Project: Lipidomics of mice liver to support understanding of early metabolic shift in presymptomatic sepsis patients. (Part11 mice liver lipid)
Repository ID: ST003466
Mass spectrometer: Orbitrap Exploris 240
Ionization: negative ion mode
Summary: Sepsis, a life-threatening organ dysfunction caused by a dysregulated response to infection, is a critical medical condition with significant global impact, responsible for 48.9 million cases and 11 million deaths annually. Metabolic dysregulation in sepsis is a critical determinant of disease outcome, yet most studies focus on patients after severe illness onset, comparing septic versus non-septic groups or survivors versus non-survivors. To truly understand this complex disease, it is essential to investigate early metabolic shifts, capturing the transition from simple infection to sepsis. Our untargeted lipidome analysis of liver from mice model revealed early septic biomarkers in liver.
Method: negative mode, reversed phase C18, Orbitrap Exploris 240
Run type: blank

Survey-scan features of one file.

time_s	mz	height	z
1052	391.031	3.5e4	-
1052	809.849	3.3e4	-
1052	339.912	3.3e4	-
1052	583.888	3.1e4	-
1052	492.897	2.8e4	-
1052	354.849	2.8e4	-
1052	743.138	2.6e4	-
1052	614.896	2.5e4	-
1052	447.143	3.9e4	-
1052	802.816	3.8e4	-
1052	200.940	2.6e4	-
1052	383.865	2.5e4	-
1053	692.849	4.0e4	-
1053	417.899	3.5e4	-
1053	902.760	3.4e4	-
1053	876.822	3.3e4	-
1053	535.288	2.8e4	-
1053	842.790	2.8e4	-
1053	420.899	4.9e4	-
1053	665.844	2.7e4	-
1053	396.891	2.6e4	-
1053	790.775	2.4e4	-
1054	313.054	4.1e4	-
1054	512.167	2.7e4	-
1055	426.848	4.4e4	-
1055	851.761	3.6e4	-
1055	511.885	3.5e4	-
1055	830.758	2.9e4	-
1055	768.783	3.8e4	-
1055	504.135	3.7e4	-
1055	834.771	3.4e4	-
1055	460.865	3.3e4	-
1055	296.951	2.7e4	-
1056	679.818	3.9e4	-
1056	764.770	3.7e4	-
1056	912.787	3.4e4	-
1056	369.903	3.2e4	-
1056	451.851	2.6e4	-
1057	295.954	3.1e4	-
1057	436.894	2.4e4	-
1057	575.863	2.5e4	-
1058	702.878	4.5e4	-
1058	705.820	3.3e4	-
1058	611.862	2.9e4	-
1058	628.873	2.8e4	-
1059	360.858	3.8e4	-
1060	516.826	4.3e4	-
1060	564.820	4.0e4	-
1060	908.778	3.1e4	-
1060	410.162	2.8e4	-
1060	220.871	2.7e4	-
1061	562.823	5.8e4	-
1061	453.867	3.2e4	-
1061	707.846	2.9e4	-
1061	610.816	2.8e4	-
1061	688.832	2.7e4	-
1061	543.223	2.6e4	-
1062	856.765	5.7e4	-
1062	410.956	4.6e4	-
1062	793.803	3.9e4	-
1062	518.823	3.5e4	-
1062	561.840	2.7e4	-
1063	200.940	3.4e4	-
1063	700.795	3.1e4	-
1063	356.845	2.7e4	-
1063	642.773	2.5e4	-
1064	451.852	3.9e4	-
1064	836.770	3.6e4	-
1064	815.793	2.8e4	-
1065	834.771	4.4e4	-
1065	537.858	3.2e4	-
1065	286.922	3.0e4	-
1065	475.175	2.9e4	-
1065	244.888	2.8e4	-
1065	682.821	2.7e4	-
1065	512.167	2.6e4	-
1065	495.850	2.6e4	-
1066	394.892	3.5e4	-
1066	218.934	2.6e4	-
1067	203.941	5.0e4	-
1067	757.835	4.0e4	-
1067	665.844	3.7e4	-
1067	725.815	3.5e4	-
1067	515.132	3.1e4	-
1067	611.861	2.6e4	-
1067	760.837	2.5e4	-
1067	871.818	2.8e4	-
1067	431.929	2.5e4	-
1067	469.869	2.4e4	-
1068	908.777	4.2e4	-
1069	732.814	4.4e4	-
1069	307.923	3.9e4	-
1069	867.809	3.5e4	-
1069	504.135	3.4e4	-
1069	535.288	2.9e4	-
1069	404.882	2.7e4	-
1069	344.998	2.6e4	-
1069	340.203	3.6e4	-
1069	773.808	3.5e4	-
1069	657.888	3.3e4	-
1069	422.230	2.9e4	-
1069	318.952	2.7e4	-
1069	605.844	2.5e4	-
1070	460.865	3.4e4	-
1070	205.840	3.4e4	-
1070	637.833	3.3e4	-
1070	643.788	2.9e4	-
1070	711.774	2.6e4	-
1071	696.782	3.3e4	-
1071	628.873	2.8e4	-
1071	242.898	2.7e4	-
1071	710.760	3.5e4	-
1071	209.079	3.3e4	-
1071	579.872	2.8e4	-
1071	711.836	2.4e4	-
1072	271.007	2.9e4	-
1072	492.898	2.6e4	-
1073	659.828	2.8e4	-
1073	664.827	2.7e4	-
1073	594.123	2.7e4	-
1073	597.133	2.5e4	-
1073	364.938	3.5e4	-
1073	290.874	2.5e4	-
1074	478.944	3.2e4	-
1074	348.984	2.9e4	-
1075	840.789	5.0e4	-
1075	834.773	3.7e4	-
1075	575.862	3.4e4	-
1075	422.836	2.9e4	-
1075	631.823	2.8e4	-
1075	300.884	2.5e4	-
1077	789.791	3.8e4	-
1077	340.899	3.6e4	-
1077	396.891	2.8e4	-
1077	383.143	2.6e4	-
1077	908.776	3.6e4	-
1077	543.224	3.0e4	-
1077	669.790	2.7e4	-
1078	274.960	3.0e4	-
1078	569.845	2.8e4	-
1078	793.803	3.6e4	-
1078	673.834	3.0e4	-
1078	928.835	2.9e4	-
1079	427.862	2.7e4	-
1079	486.903	2.5e4	-
1080	692.848	3.7e4	-
1080	228.963	3.5e4	-
1080	354.849	2.7e4	-
1080	360.858	2.6e4	-
1080	478.922	3.2e4	-
1080	429.859	2.8e4	-
1081	356.846	3.0e4	-
1082	264.934	4.0e4	-
1082	250.965	2.9e4	-
1082	711.837	2.7e4	-
1082	410.935	3.7e4	-
1082	369.127	3.6e4	-
1082	647.860	2.9e4	-
1082	546.933	2.7e4	-
1082	679.851	2.5e4	-
1083	918.806	3.9e4	-
1083	612.846	3.8e4	-
1083	519.839	3.6e4	-
1083	475.857	3.3e4	-
1083	392.856	3.1e4	-
1083	651.875	3.0e4	-
1083	443.897	2.9e4	-
1083	417.899	2.8e4	-
1083	232.932	2.6e4	-
1084	665.843	3.4e4	-
1084	475.175	3.4e4	-
1084	605.844	3.2e4	-
1084	448.839	2.9e4	-
1084	339.911	2.8e4	-
1084	518.823	2.7e4	-
1084	710.824	3.8e4	-
1084	282.941	3.1e4	-
1084	707.844	3.0e4	-
1084	364.938	2.9e4	-
1084	239.949	2.7e4	-
1084	778.748	2.6e4	-
1085	784.829	3.7e4	-
1085	856.765	3.6e4	-
1085	912.788	3.5e4	-
1085	239.067	2.8e4	-
1085	861.791	2.8e4	-
1086	643.850	3.1e4	-
1086	725.814	3.0e4	-
1086	348.984	2.6e4	-
1086	866.794	5.7e4	-
1086	902.759	4.2e4	-
1086	697.815	3.5e4	-
1086	790.775	3.1e4	-
1086	594.122	3.1e4	-
1087	583.118	2.9e4	-
1087	803.832	2.8e4	-
1087	575.862	2.7e4	-
1088	340.899	3.6e4	-
1088	585.271	2.5e4	-
1088	242.898	3.2e4	-
